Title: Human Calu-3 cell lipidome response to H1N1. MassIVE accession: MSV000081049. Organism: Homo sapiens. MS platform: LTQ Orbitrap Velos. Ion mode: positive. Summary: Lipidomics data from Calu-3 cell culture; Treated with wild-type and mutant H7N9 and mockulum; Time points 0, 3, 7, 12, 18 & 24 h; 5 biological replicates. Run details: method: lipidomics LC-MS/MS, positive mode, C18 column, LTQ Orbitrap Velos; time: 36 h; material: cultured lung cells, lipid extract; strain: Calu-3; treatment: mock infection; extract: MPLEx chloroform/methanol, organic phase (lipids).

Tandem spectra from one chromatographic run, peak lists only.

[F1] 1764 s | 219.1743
{89.0529 : 76 | 121.1254 : 34 | 135.1634 : 158 | 137.1322 : 32 | 141.1643 : 109 | 145.1832 : 893 | 159.0195 : 218 | 161.1463 : 133 | 163.1294 : 1000 | 175.2136 : 71 | 177.0329 : 169 | 178.0459 : 207 | 184.0732 : 48 | 201.1575 : 356}

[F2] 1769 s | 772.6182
{177.0281 : 23 | 183.9731 : 182 | 341.3036 : 47 | 385.2949 : 44 | 503.4323 : 61 | 623.7819 : 21 | 687.5403 : 32 | 711.8295 : 25 | 712.9642 : 21 | 754.2650 : 22 | 755.5714 : 1000 | 756.7938 : 21}

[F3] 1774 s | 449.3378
{243.1115 : 235 | 255.0056 : 141 | 269.0256 : 69 | 291.1812 : 103 | 315.1703 : 76 | 331.1068 : 90 | 337.2733 : 169 | 341.2873 : 74 | 351.4364 : 70 | 361.3175 : 76 | 371.2378 : 184 | 389.2554 : 413 | 390.6717 : 138 | 391.2799 : 120 | 392.8459 : 534 | 405.2341 : 160 | 408.2517 : 400 | 418.8570 : 93 | 431.3625 : 1000 | 432.3046 : 314 | 433.0250 : 72 | 440.1158 : 96}

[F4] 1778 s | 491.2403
{207.9753 : 42 | 208.9835 : 49 | 222.9760 : 21 | 223.9778 : 122 | 224.9785 : 1000 | 487.2084 : 82 | 489.2236 : 212 | 491.2390 : 263}

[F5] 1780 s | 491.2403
{431.3067 : 60 | 473.3300 : 102 | 474.3770 : 30 | 486.2994 : 64 | 487.2067 : 64 | 488.2622 : 146 | 489.2445 : 1000}

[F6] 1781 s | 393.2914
{95.0854 : 64 | 97.1015 : 43 | 108.0192 : 30 | 109.1016 : 46 | 147.0837 : 29 | 149.0231 : 1000 | 150.0265 : 977 | 151.0278 : 451 | 151.1317 : 24 | 155.0101 : 94 | 167.0332 : 64 | 168.0362 : 72 | 169.0388 : 40 | 177.8996 : 27 | 213.0968 : 27 | 217.0173 : 296 | 332.2825 : 29 | 360.2824 : 27 | 375.2164 : 34 | 389.0365 : 30 | 393.2958 : 190}

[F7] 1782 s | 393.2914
{113.1485 : 245 | 114.0377 : 114 | 148.9272 : 428 | 149.9864 : 325 | 151.0550 : 228 | 154.9599 : 75 | 167.0293 : 59 | 168.0096 : 76 | 169.0552 : 64 | 239.1348 : 66 | 261.2183 : 57 | 262.0804 : 177 | 263.1451 : 141 | 279.1725 : 114 | 280.1197 : 405 | 281.1322 : 585 | 337.1914 : 68 | 347.3890 : 48 | 352.2416 : 67 | 375.2669 : 255 | 376.2403 : 57 | 393.2907 : 1000}

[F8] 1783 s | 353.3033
{110.0587 : 235 | 140.1306 : 234 | 157.0341 : 74 | 175.0669 : 264 | 211.1736 : 190 | 242.1227 : 76 | 251.1483 : 151 | 289.2038 : 131 | 293.0186 : 318 | 295.3494 : 350 | 307.1904 : 85 | 309.0940 : 370 | 311.0552 : 194 | 317.0569 : 162 | 324.2750 : 242 | 335.1936 : 1000 | 336.1082 : 636 | 351.4078 : 359}

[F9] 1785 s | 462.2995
{120.9820 : 91 | 137.0009 : 343 | 138.9928 : 123 | 162.0087 : 866 | 163.0039 : 246 | 178.0273 : 1000 | 179.0350 : 515}

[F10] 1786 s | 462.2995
{121.0439 : 29 | 136.9583 : 197 | 161.9365 : 337 | 162.9897 : 45 | 177.9676 : 1000 | 178.9680 : 108 | 277.1694 : 20 | 402.3155 : 34 | 404.3356 : 28 | 407.0985 : 72 | 444.4417 : 107 | 445.3488 : 243 | 453.8646 : 23}

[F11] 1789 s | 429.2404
{98.9842 : 1000 | 149.0451 : 33 | 208.9527 : 444 | 318.9211 : 67 | 341.0173 : 78 | 359.0275 : 152 | 361.9618 : 26 | 370.9640 : 51 | 387.2886 : 25}

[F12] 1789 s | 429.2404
{208.9570 : 109 | 318.9010 : 1000 | 320.0182 : 44 | 341.0456 : 232 | 369.1928 : 78 | 371.0442 : 29 | 401.9906 : 30 | 411.2464 : 57}

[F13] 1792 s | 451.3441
{198.9958 : 81 | 209.2083 : 53 | 213.0131 : 71 | 241.1862 : 62 | 244.9748 : 258 | 280.9165 : 101 | 353.1321 : 81 | 377.2396 : 81 | 381.3476 : 84 | 391.1113 : 444 | 392.1355 : 147 | 393.0803 : 101 | 395.1485 : 330 | 408.3907 : 119 | 409.2314 : 84 | 410.3314 : 150 | 415.2207 : 106 | 433.4060 : 1000 | 434.3164 : 264 | 435.0911 : 155 | 442.4851 : 67 | 443.3788 : 82}

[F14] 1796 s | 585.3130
{195.0120 : 1000 | 267.2374 : 72 | 300.9496 : 87 | 371.1900 : 149 | 372.2814 : 167 | 385.1022 : 67 | 413.2080 : 397 | 497.2779 : 75 | 500.1152 : 71 | 511.3209 : 85 | 523.4095 : 91 | 524.7115 : 98 | 525.3334 : 231 | 527.3508 : 125 | 541.3498 : 163 | 542.4888 : 67 | 550.2970 : 138 | 566.4799 : 179 | 567.4139 : 705 | 568.4044 : 256 | 569.4953 : 79 | 576.5311 : 69}

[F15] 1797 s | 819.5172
{184.1260 : 136 | 488.4243 : 53 | 523.6190 : 57 | 535.2881 : 115 | 600.2905 : 65 | 603.3885 : 52 | 611.3475 : 49 | 634.7098 : 126 | 675.6217 : 65 | 695.7474 : 55 | 721.5656 : 329 | 732.8605 : 55 | 745.6614 : 73 | 757.6426 : 71 | 759.5140 : 174 | 760.5204 : 430 | 764.4761 : 94 | 775.6556 : 118 | 799.6718 : 59 | 801.5824 : 200 | 802.5839 : 70 | 819.5204 : 1000}

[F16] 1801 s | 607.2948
{266.2119 : 31 | 268.2792 : 30 | 323.1809 : 1000 | 413.2584 : 105 | 473.9837 : 25 | 491.6832 : 35 | 495.3248 : 35 | 521.2632 : 22 | 525.1463 : 37 | 547.1099 : 24 | 549.1591 : 22 | 551.4045 : 110 | 577.5432 : 23 | 589.5329 : 72 | 597.9472 : 28}

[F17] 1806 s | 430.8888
{174.1750 : 32 | 208.8815 : 98 | 210.9549 : 54 | 297.2849 : 165 | 298.2839 : 36 | 311.2825 : 239 | 312.1678 : 43 | 318.9330 : 563 | 320.9259 : 1000 | 343.0243 : 32 | 373.1670 : 27 | 412.2993 : 23 | 413.3341 : 85}

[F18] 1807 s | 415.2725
{171.0051 : 23 | 172.0088 : 13 | 189.0157 : 40 | 190.0188 : 27 | 191.0205 : 8 | 301.1409 : 108 | 302.1441 : 286 | 303.1466 : 130 | 344.9748 : 12 | 357.1469 : 8 | 415.2719 : 1000}

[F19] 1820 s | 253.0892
{109.1389 : 32 | 123.0376 : 124 | 124.0803 : 42 | 133.1114 : 33 | 151.1541 : 78 | 161.1652 : 73 | 165.1423 : 50 | 167.0392 : 50 | 169.0338 : 95 | 175.1009 : 121 | 177.0379 : 173 | 179.2017 : 37 | 183.1216 : 28 | 192.9858 : 364 | 195.0677 : 498 | 197.2529 : 48 | 207.2243 : 122 | 211.0014 : 1000 | 217.2446 : 267 | 225.1721 : 76 | 235.1833 : 933 | 236.1031 : 115}

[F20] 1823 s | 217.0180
{101.0972 : 23 | 114.0747 : 60 | 125.0248 : 63 | 129.0305 : 23 | 130.0546 : 35 | 131.1292 : 32 | 132.1002 : 43 | 133.0984 : 29 | 143.0327 : 31 | 153.0726 : 25 | 155.0721 : 476 | 157.0452 : 1000 | 158.1100 : 174 | 161.1258 : 36 | 171.0504 : 64 | 173.0804 : 242 | 175.1208 : 74 | 176.1660 : 87 | 199.1122 : 677}

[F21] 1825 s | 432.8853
{208.8595 : 71 | 210.8649 : 82 | 318.9608 : 133 | 320.8625 : 1000 | 321.9384 : 30 | 322.8495 : 678 | 414.4080 : 26 | 415.3601 : 89}

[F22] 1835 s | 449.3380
{242.8880 : 111 | 245.2049 : 75 | 291.2611 : 98 | 295.2562 : 104 | 349.0767 : 93 | 361.2791 : 104 | 365.0582 : 135 | 367.2600 : 120 | 369.2792 : 84 | 375.3409 : 76 | 389.3279 : 155 | 390.2957 : 81 | 391.0636 : 122 | 392.2591 : 111 | 393.0790 : 290 | 394.2001 : 101 | 405.2447 : 172 | 413.3948 : 136 | 417.1318 : 122 | 431.3662 : 1000 | 432.3245 : 193 | 439.7508 : 89}

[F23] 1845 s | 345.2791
{147.1462 : 94 | 163.1092 : 71 | 175.0750 : 279 | 189.0841 : 190 | 203.1334 : 303 | 215.1933 : 156 | 217.1850 : 189 | 221.1438 : 118 | 223.2237 : 76 | 229.2598 : 90 | 235.2243 : 80 | 237.2832 : 80 | 249.2772 : 176 | 261.2458 : 74 | 263.1989 : 102 | 275.2050 : 101 | 285.2588 : 166 | 289.3100 : 102 | 295.2992 : 358 | 303.3172 : 70 | 313.2304 : 1000 | 327.3014 : 94}

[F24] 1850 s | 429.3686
{98.9842 : 1000 | 149.0444 : 45 | 208.9528 : 577 | 318.9215 : 105 | 341.0171 : 80 | 359.0276 : 171 | 361.9625 : 24 | 370.9613 : 33}

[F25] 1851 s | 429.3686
{208.9124 : 117 | 297.2293 : 28 | 318.8823 : 1000 | 341.0105 : 121 | 371.1613 : 26 | 402.1048 : 23 | 411.2196 : 21}

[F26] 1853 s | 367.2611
{97.1172 : 54 | 160.1225 : 64 | 175.1760 : 73 | 177.1285 : 49 | 184.0789 : 60 | 199.1228 : 73 | 205.2543 : 69 | 211.2047 : 55 | 227.1479 : 85 | 255.3059 : 104 | 275.2910 : 104 | 279.2527 : 54 | 293.3618 : 174 | 305.1927 : 50 | 307.3263 : 320 | 309.0925 : 1000 | 313.3257 : 58 | 338.9906 : 60 | 340.0858 : 379 | 349.3148 : 895 | 350.3897 : 75 | 351.3019 : 45}

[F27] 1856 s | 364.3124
{164.2134 : 110 | 164.8337 : 81 | 223.1871 : 90 | 225.1828 : 152 | 238.1880 : 125 | 248.2088 : 111 | 262.2813 : 178 | 264.1753 : 113 | 265.3131 : 151 | 269.2602 : 109 | 294.3676 : 106 | 300.3319 : 82 | 304.1695 : 240 | 307.0859 : 91 | 308.2233 : 91 | 315.3044 : 108 | 318.3076 : 123 | 322.1638 : 84 | 325.9281 : 165 | 328.2961 : 261 | 346.1785 : 1000 | 347.2563 : 948}

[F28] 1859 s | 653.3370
{179.0066 : 27 | 353.1208 : 44 | 363.1402 : 76 | 369.1826 : 45 | 383.1743 : 39 | 391.0942 : 190 | 401.2314 : 32 | 417.1245 : 33 | 433.2997 : 59 | 447.1487 : 1000 | 489.3728 : 29 | 509.1703 : 72 | 527.2900 : 48 | 541.1628 : 59 | 557.3870 : 115 | 565.2491 : 413 | 575.4517 : 126 | 591.4119 : 30 | 597.2426 : 141 | 621.3298 : 702 | 623.3208 : 48 | 635.4648 : 28}

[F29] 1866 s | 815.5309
{183.9525 : 300 | 435.5232 : 91 | 505.2325 : 95 | 507.3178 : 171 | 531.0518 : 113 | 593.3831 : 95 | 637.3300 : 148 | 643.6722 : 145 | 683.5359 : 111 | 713.7040 : 101 | 717.7433 : 469 | 727.6704 : 158 | 730.6483 : 258 | 731.4381 : 133 | 756.6575 : 211 | 757.3290 : 151 | 771.3904 : 98 | 774.3923 : 91 | 788.9434 : 88 | 797.6366 : 1000 | 798.6083 : 208 | 801.2340 : 105}

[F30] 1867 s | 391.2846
{71.0594 : 65 | 113.0696 : 279 | 148.9511 : 864 | 166.9518 : 170 | 233.0747 : 23 | 261.0004 : 243 | 275.1276 : 20 | 279.1001 : 1000 | 289.1760 : 22}

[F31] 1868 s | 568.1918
{371.0576 : 321 | 463.3016 : 61 | 481.3675 : 45 | 482.9796 : 31 | 507.3413 : 49 | 508.3849 : 47 | 510.4500 : 42 | 519.1232 : 1000 | 532.2402 : 30 | 540.7620 : 23 | 546.7992 : 20 | 549.5276 : 32 | 550.2109 : 108 | 551.3191 : 182 | 558.6260 : 21 | 560.3163 : 24}

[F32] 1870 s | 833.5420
{184.0385 : 33 | 311.1848 : 24 | 486.1910 : 54 | 546.9633 : 43 | 591.7096 : 103 | 592.3894 : 780 | 630.3592 : 21 | 647.2291 : 122 | 648.3104 : 1000 | 650.6679 : 23 | 661.4855 : 26 | 703.4342 : 78 | 704.4216 : 408 | 746.5927 : 107 | 748.2426 : 36 | 773.6036 : 47 | 775.5066 : 21 | 790.2141 : 40 | 797.2955 : 26 | 815.5829 : 136 | 816.6707 : 35 | 823.9586 : 38}

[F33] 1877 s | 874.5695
{184.0191 : 101 | 589.2953 : 158 | 590.4933 : 213 | 592.2529 : 152 | 605.3810 : 114 | 680.1458 : 163 | 689.6675 : 1000 | 729.3446 : 101 | 754.6187 : 344 | 757.5559 : 155 | 787.6744 : 565 | 788.4174 : 156 | 789.9138 : 149 | 814.5204 : 312 | 815.6062 : 420 | 832.1083 : 125 | 839.8416 : 110 | 843.5273 : 121 | 845.0808 : 102 | 851.9188 : 160 | 856.1393 : 389 | 856.9021 : 267}

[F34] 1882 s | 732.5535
{184.0229 : 1000 | 476.7073 : 45 | 494.3856 : 25 | 547.4056 : 95 | 570.3031 : 25 | 620.3811 : 50 | 627.4949 : 39 | 631.1802 : 28 | 647.1807 : 110 | 671.4794 : 82 | 672.4775 : 41 | 675.4519 : 45 | 676.4326 : 204 | 688.6018 : 50 | 689.8500 : 30 | 696.3971 : 53 | 700.5563 : 41 | 705.5276 : 28 | 714.0176 : 65 | 714.7019 : 96 | 715.6672 : 71 | 732.5576 : 305}

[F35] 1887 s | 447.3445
{85.1101 : 72 | 141.0933 : 390 | 223.0786 : 81 | 228.1095 : 497 | 229.1266 : 340 | 241.0204 : 83 | 242.1387 : 92 | 258.9684 : 93 | 289.1197 : 824 | 307.0901 : 321 | 335.0370 : 199 | 343.0291 : 130 | 348.1301 : 75 | 384.0081 : 74 | 386.1660 : 79 | 387.1606 : 72 | 388.1833 : 102 | 391.0972 : 1000 | 392.0838 : 88 | 429.3090 : 556 | 431.3501 : 122 | 432.2783 : 411}

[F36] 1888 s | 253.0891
{111.0540 : 32 | 121.1419 : 39 | 123.1075 : 94 | 125.1409 : 57 | 139.1376 : 41 | 151.1883 : 88 | 153.0809 : 53 | 165.1855 : 78 | 169.0956 : 125 | 175.0566 : 112 | 177.0691 : 138 | 183.1575 : 38 | 189.1287 : 33 | 193.0501 : 598 | 194.9902 : 679 | 197.2167 : 71 | 207.2217 : 214 | 209.1892 : 33 | 211.0407 : 704 | 225.2615 : 49 | 235.1640 : 1000 | 236.1602 : 61}

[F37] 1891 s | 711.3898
{381.3841 : 118 | 545.9341 : 114 | 555.9221 : 192 | 568.2166 : 157 | 587.5831 : 243 | 590.4440 : 169 | 597.2073 : 148 | 613.0927 : 139 | 613.8473 : 170 | 626.1617 : 236 | 635.5542 : 128 | 649.2502 : 199 | 650.8057 : 206 | 652.6379 : 211 | 653.4287 : 988 | 666.9740 : 198 | 668.3641 : 310 | 689.3173 : 167 | 692.7272 : 353 | 693.4706 : 1000 | 701.7452 : 152 | 702.6124 : 142}

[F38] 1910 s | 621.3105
{363.2481 : 21 | 377.1482 : 31 | 453.2314 : 25 | 509.2191 : 144 | 565.2856 : 1000 | 591.3801 : 30 | 621.3179 : 823}

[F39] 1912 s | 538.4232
{184.0598 : 50 | 281.0891 : 83 | 282.1067 : 82 | 282.9742 : 108 | 355.4158 : 20 | 403.2258 : 22 | 453.2069 : 35 | 461.4622 : 46 | 474.9147 : 22 | 477.3617 : 109 | 478.3402 : 126 | 479.2014 : 82 | 480.5420 : 34 | 494.7251 : 42 | 502.4437 : 31 | 503.2995 : 36 | 504.4742 : 23 | 505.1462 : 409 | 506.1317 : 49 | 520.4487 : 306 | 521.2026 : 1000 | 522.2125 : 25}

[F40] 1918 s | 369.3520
{95.0857 : 55 | 109.1013 : 73 | 123.1169 : 41 | 135.1168 : 132 | 147.1168 : 144 | 149.0446 : 39 | 149.1324 : 56 | 161.1325 : 140 | 175.1480 : 68 | 189.1636 : 51 | 203.1792 : 49 | 215.1793 : 56 | 229.1950 : 34 | 233.2261 : 46 | 243.2104 : 66 | 257.2264 : 43 | 259.2419 : 65 | 273.2576 : 35 | 287.2732 : 43 | 324.3258 : 90 | 327.0778 : 105 | 369.3519 : 1000}

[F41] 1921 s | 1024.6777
{513.1722 : 149 | 520.6401 : 186 | 653.3326 : 135 | 660.6811 : 117 | 682.5865 : 106 | 700.8241 : 127 | 708.6892 : 133 | 742.2771 : 100 | 757.5175 : 106 | 822.5638 : 101 | 844.7438 : 219 | 885.9626 : 162 | 939.4526 : 236 | 940.5870 : 109 | 963.9697 : 141 | 964.6406 : 104 | 966.2234 : 124 | 988.4041 : 208 | 994.3687 : 115 | 1006.6506 : 1000 | 1007.7036 : 138 | 1015.0012 : 267}

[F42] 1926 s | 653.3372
{178.9809 : 39 | 353.2696 : 47 | 363.1987 : 74 | 377.1596 : 44 | 383.2725 : 23 | 391.0866 : 194 | 417.2380 : 38 | 419.2790 : 33 | 433.2892 : 61 | 447.1746 : 819 | 489.3431 : 37 | 509.2361 : 77 | 527.3906 : 80 | 541.2181 : 68 | 557.3849 : 174 | 565.2745 : 442 | 575.3500 : 168 | 591.3109 : 31 | 597.2918 : 196 | 621.3499 : 1000 | 622.0054 : 37 | 623.4214 : 45}

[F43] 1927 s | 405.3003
{99.1004 : 487 | 113.0725 : 168 | 127.1432 : 279 | 141.1009 : 627 | 148.9930 : 389 | 233.1815 : 79 | 247.0851 : 1000 | 261.1525 : 602 | 261.8435 : 53 | 265.1761 : 226 | 275.2621 : 583 | 279.1878 : 155 | 289.2055 : 751 | 293.2234 : 41 | 303.1951 : 64 | 307.2999 : 167 | 345.1005 : 109 | 346.0524 : 66 | 361.3367 : 41 | 363.4289 : 52 | 387.3680 : 326 | 388.2025 : 93}

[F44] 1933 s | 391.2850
{71.0917 : 70 | 113.0635 : 270 | 148.9660 : 852 | 166.9429 : 171 | 261.0051 : 291 | 279.1040 : 1000 | 373.3326 : 27}

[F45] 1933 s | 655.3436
{117.0101 : 174 | 245.0936 : 122 | 246.0968 : 82 | 324.1805 : 70 | 325.1840 : 54 | 353.1877 : 125 | 354.1913 : 214 | 355.1936 : 161 | 383.1983 : 51 | 384.2015 : 112 | 385.2046 : 95 | 391.1072 : 111 | 392.1104 : 181 | 393.1132 : 146 | 402.2118 : 52 | 403.2141 : 52 | 418.1624 : 83 | 419.1649 : 76 | 447.1693 : 176 | 448.1728 : 446 | 449.1754 : 460 | 655.3424 : 1000}

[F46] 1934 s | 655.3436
{353.2265 : 33 | 354.1370 : 55 | 355.1709 : 47 | 384.2123 : 30 | 385.2211 : 32 | 391.0937 : 112 | 392.0760 : 233 | 393.0830 : 195 | 402.2705 : 34 | 403.2625 : 21 | 417.1774 : 22 | 418.2035 : 24 | 447.1884 : 338 | 448.1727 : 912 | 449.1673 : 1000 | 599.4034 : 54 | 623.3548 : 26 | 625.4796 : 27}

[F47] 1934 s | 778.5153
{117.9231 : 38 | 122.1031 : 40 | 150.1645 : 41 | 152.0059 : 159 | 184.0730 : 1000 | 185.0779 : 44 | 198.7742 : 40 | 219.1744 : 155 | 261.2671 : 36 | 324.1546 : 40 | 342.1415 : 278 | 356.7574 : 40 | 370.1733 : 290 | 470.4475 : 45 | 472.4998 : 43 | 532.5258 : 44 | 560.3087 : 290 | 581.7812 : 45 | 588.3411 : 56}

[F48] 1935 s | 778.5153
{184.0505 : 79 | 287.1242 : 33 | 342.1395 : 324 | 370.0938 : 150 | 560.3440 : 1000 | 561.1818 : 78 | 588.3967 : 238 | 591.5500 : 41 | 595.9711 : 63 | 604.2632 : 39 | 673.3025 : 44 | 680.6447 : 57 | 693.2770 : 55 | 694.3644 : 33 | 718.3231 : 118 | 719.4521 : 66 | 734.4633 : 54 | 735.4934 : 91 | 742.4548 : 78 | 757.8615 : 43 | 760.4677 : 72 | 761.7404 : 115}

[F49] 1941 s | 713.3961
{210.8650 : 33 | 401.0344 : 47 | 431.2654 : 47 | 521.2946 : 35 | 531.3098 : 45 | 572.8754 : 40 | 601.4148 : 34 | 628.2174 : 41 | 644.5166 : 49 | 649.9701 : 46 | 652.8182 : 41 | 654.0645 : 244 | 655.3148 : 1000 | 656.1918 : 63 | 669.6688 : 45 | 670.9120 : 38 | 677.2446 : 107 | 684.9071 : 34 | 693.1761 : 45 | 695.2828 : 333 | 696.4258 : 45 | 701.8374 : 75}

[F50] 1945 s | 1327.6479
{624.2249 : 66 | 655.6406 : 31 | 675.3871 : 1000 | 849.2576 : 43 | 889.7472 : 68 | 903.8378 : 30 | 1043.3037 : 38 | 1090.7065 : 60 | 1121.6285 : 110 | 1182.5776 : 61 | 1230.7131 : 56 | 1239.8906 : 44 | 1240.7955 : 38 | 1255.1309 : 38 | 1260.9525 : 25 | 1267.6501 : 101 | 1282.0378 : 23 | 1303.6503 : 38 | 1305.3835 : 61 | 1308.8068 : 34 | 1309.5586 : 352 | 1310.2203 : 85}

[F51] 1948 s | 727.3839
{339.1346 : 45 | 368.9445 : 57 | 471.2032 : 48 | 489.2477 : 52 | 491.0985 : 46 | 603.7352 : 51 | 606.7244 : 117 | 614.3644 : 90 | 628.7402 : 143 | 641.1909 : 61 | 661.1188 : 57 | 667.4476 : 1000 | 668.8199 : 89 | 669.5197 : 157 | 671.4635 : 454 | 672.9866 : 46 | 682.7340 : 129 | 683.3839 : 45 | 706.2101 : 89 | 708.5092 : 86 | 709.4856 : 264 | 724.0459 : 58}

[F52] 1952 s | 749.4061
{183.9838 : 1000 | 185.0452 : 123 | 397.2530 : 54 | 502.8606 : 21 | 544.1595 : 31 | 563.6118 : 28 | 580.4884 : 20 | 618.6241 : 28 | 645.7175 : 41 | 651.6096 : 34 | 677.6476 : 25 | 685.0562 : 21 | 687.6796 : 38 | 689.3931 : 87 | 690.3857 : 27 | 691.2787 : 75 | 704.9022 : 32 | 705.6012 : 29 | 718.5198 : 30 | 730.6086 : 315 | 731.5917 : 214 | 735.0322 : 22}

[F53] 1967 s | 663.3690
{104.8644 : 51 | 121.8399 : 42 | 184.0726 : 119 | 203.9744 : 46 | 252.7524 : 54 | 269.1315 : 58 | 425.1585 : 50 | 448.4420 : 50 | 495.2652 : 505 | 527.3024 : 97 | 540.4056 : 47 | 541.2704 : 41 | 551.3270 : 212 | 605.3138 : 1000 | 607.3809 : 62 | 617.5084 : 44}

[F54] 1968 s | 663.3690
{322.8495 : 30 | 361.1051 : 32 | 490.4879 : 44 | 491.2936 : 41 | 515.4843 : 40 | 521.6415 : 40 | 527.3920 : 67 | 533.5340 : 39 | 543.2072 : 44 | 551.3645 : 148 | 578.2579 : 66 | 603.2322 : 75 | 605.3895 : 1000 | 607.4170 : 693 | 619.0126 : 70 | 619.7601 : 30 | 627.1757 : 44 | 631.3790 : 33 | 635.1059 : 34 | 636.1083 : 32 | 644.8194 : 127 | 645.5156 : 139}

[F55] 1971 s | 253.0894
{109.1461 : 37 | 123.1582 : 75 | 137.0345 : 66 | 141.1283 : 96 | 147.0956 : 43 | 165.1956 : 33 | 169.0631 : 78 | 174.9529 : 281 | 176.9178 : 267 | 193.0136 : 598 | 195.0296 : 984 | 196.1097 : 31 | 197.1504 : 43 | 207.1652 : 173 | 209.0240 : 89 | 211.0042 : 992 | 211.9681 : 25 | 217.1158 : 138 | 225.1603 : 68 | 235.1552 : 1000 | 236.0394 : 61 | 244.0937 : 24}

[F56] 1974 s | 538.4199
{104.1069 : 1000 | 124.9996 : 37 | 149.0444 : 41 | 184.0728 : 175 | 281.0496 : 20 | 283.0470 : 28 | 299.0610 : 40 | 301.0579 : 42 | 397.3668 : 336 | 417.0345 : 36 | 538.4219 : 385}

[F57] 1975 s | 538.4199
{397.3848 : 1000 | 505.1301 : 62 | 520.5503 : 226 | 521.2222 : 187 | 522.2728 : 20}

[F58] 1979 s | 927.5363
{587.8040 : 131 | 591.3233 : 115 | 644.5125 : 100 | 667.6536 : 1000 | 720.8245 : 106 | 723.4124 : 122 | 788.5308 : 101 | 807.5652 : 201 | 816.3239 : 121 | 840.6141 : 141 | 842.4508 : 270 | 850.0406 : 106 | 853.1207 : 171 | 858.0200 : 168 | 866.6332 : 105 | 868.0895 : 465 | 883.5493 : 113 | 884.7043 : 140 | 891.4132 : 177 | 892.5934 : 171 | 909.5765 : 621 | 918.0885 : 163}

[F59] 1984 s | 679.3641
{184.0352 : 256 | 343.3773 : 58 | 461.3111 : 50 | 487.0395 : 63 | 504.3912 : 51 | 523.5451 : 61 | 525.6469 : 72 | 563.5343 : 50 | 591.3058 : 71 | 594.2275 : 56 | 608.3050 : 56 | 618.5231 : 154 | 619.3427 : 177 | 628.7274 : 76 | 635.7795 : 65 | 641.1411 : 60 | 657.0448 : 71 | 660.5515 : 115 | 661.5750 : 731 | 662.5144 : 1000 | 663.3127 : 51 | 669.9750 : 79}

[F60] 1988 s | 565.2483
{215.0827 : 35 | 241.2016 : 25 | 271.1659 : 94 | 279.1490 : 47 | 335.1355 : 171 | 423.4078 : 21 | 424.3988 : 116 | 453.1414 : 70 | 509.2100 : 1000 | 547.5051 : 29}

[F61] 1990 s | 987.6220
{367.3599 : 29 | 642.7943 : 57 | 643.4099 : 1000 | 644.1900 : 45 | 661.5235 : 26 | 833.4729 : 54 | 865.5881 : 30 | 924.0354 : 23 | 927.4991 : 35 | 959.6146 : 48 | 969.1880 : 48}

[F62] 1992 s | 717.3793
{195.0355 : 391 | 219.2798 : 430 | 264.0029 : 147 | 303.2174 : 146 | 340.1168 : 253 | 449.2497 : 244 | 466.3730 : 247 | 482.3340 : 416 | 503.3083 : 174 | 510.4572 : 362 | 522.3750 : 202 | 542.9020 : 227 | 553.6755 : 304 | 593.5114 : 557 | 614.6710 : 252 | 654.2755 : 146 | 658.0496 : 314 | 659.5348 : 1000 | 687.9268 : 262 | 698.4045 : 781 | 699.1316 : 488 | 711.3583 : 647}

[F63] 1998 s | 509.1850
{223.0341 : 117 | 279.1166 : 88 | 397.0911 : 41 | 453.1837 : 1000 | 453.7900 : 27}
